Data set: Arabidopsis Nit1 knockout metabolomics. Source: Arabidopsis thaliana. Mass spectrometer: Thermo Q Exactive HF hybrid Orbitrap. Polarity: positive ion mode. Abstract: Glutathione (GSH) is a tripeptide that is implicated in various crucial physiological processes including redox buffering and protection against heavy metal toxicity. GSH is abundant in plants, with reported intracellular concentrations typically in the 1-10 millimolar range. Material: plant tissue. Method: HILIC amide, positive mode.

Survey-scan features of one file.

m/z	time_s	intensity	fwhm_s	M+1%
74.097	190	8.4e5	4	-
158.027	190	4.3e6	6	8
133.079	191	2.2e6	2	-
120.084	192	6.8e6	2	-
161.133	192	3.5e6	8	-
88.076	192	2.7e6	4	-
105.054	192	2.6e6	2	-
506.279	192	1.2e6	2	-
409.184	192	9.7e5	8	-
175.060	192	4.9e6	4	7
130.050	192	2.8e6	3	-
373.128	192	1.8e6	9	-
210.097	192	1.2e6	4	-
139.915	192	1.0e6	14	-
121.101	192	8.2e5	8	-
92.037	192	1.6e6	3	-
166.070	192	7.6e5	6	-
426.176	193	9.8e5	9	-
339.108	193	8.2e5	8	11
172.061	193	1.4e6	6	14
97.029	194	3.8e6	9	-
412.121	194	2.2e6	5	20
119.053	194	1.9e6	6	-
99.092	194	1.9e6	1	-
204.087	194	1.2e6	7	-
198.088	194	1.2e6	7	-
99.081	194	1.2e6	7	-
227.066	194	8.3e5	6	-
85.029	194	6.2e6	3	-
127.039	194	3.2e6	8	-
223.133	194	2.4e6	7	16
268.264	194	1.9e6	2	13
245.100	194	1.8e6	6	-
193.159	194	1.2e6	6	11
261.074	194	1.2e6	8	7
109.029	194	1.1e6	9	-
139.050	194	8.1e5	8	-
175.148	194	7.5e5	5	-
163.060	194	3.8e6	7	-
88.076	194	2.6e6	4	-
208.137	194	2.3e6	3	20
151.042	195	1.3e6	2	-
145.050	195	6.4e6	8	-
133.032	195	1.7e6	2	-
418.208	196	2.4e6	8	-
227.164	196	2.2e6	9	13
241.143	196	1.3e6	4	-
407.247	196	1.2e6	9	-
114.103	196	9.6e5	2	-
200.092	196	7.8e5	8	-
232.028	196	1.0e6	4	-
85.029	197	6.1e6	3	-
129.102	198	4.5e6	9	8
118.065	198	2.1e6	2	-
174.103	198	2.2e6	3	-
196.097	198	1.1e6	3	-
151.042	198	6.2e6	5	5
133.032	198	6.2e6	4	5
406.244	198	5.5e6	9	-
202.107	198	5.5e6	5	8
191.143	198	4.0e6	9	-
130.050	198	3.3e6	6	-
340.052	198	3.3e6	6	13
347.061	198	2.2e6	7	16
184.097	198	2.1e6	4	-
91.054	198	2.0e6	11	-
83.060	198	2.0e6	3	-
221.116	198	1.7e6	4	-
165.128	198	1.6e6	10	-
371.207	198	1.5e6	9	-
210.157	198	1.3e6	8	-
142.050	198	1.0e6	10	-
193.086	198	9.2e5	8	-
366.213	198	8.3e5	7	-
184.145	198	7.5e5	3	-
364.088	199	5.2e6	10	-
409.111	199	4.6e6	11	22
795.232	199	1.3e6	9	-
282.155	199	1.3e6	8	-
69.045	199	3.5e6	3	-
90.055	199	1.4e6	4	-
433.190	199	7.9e5	9	-
242.103	200	7.5e5	5	-
139.075	202	1.8e6	6	8
369.191	202	1.1e6	13	-
174.076	203	2.3e6	11	-
150.058	203	1.4e6	5	-
175.039	204	5.1e6	9	-
130.050	204	3.6e6	6	-
147.044	204	3.1e6	11	-
119.049	204	1.8e6	9	-
92.037	204	9.7e5	4	-
192.042	204	9.0e5	9	-
328.197	205	5.6e6	8	17
386.121	205	5.0e6	9	-
369.118	205	3.6e6	17	20
432.187	205	3.5e6	9	-
445.255	205	2.5e6	7	24
149.117	205	1.1e6	6	-
302.124	205	7.8e5	7	-
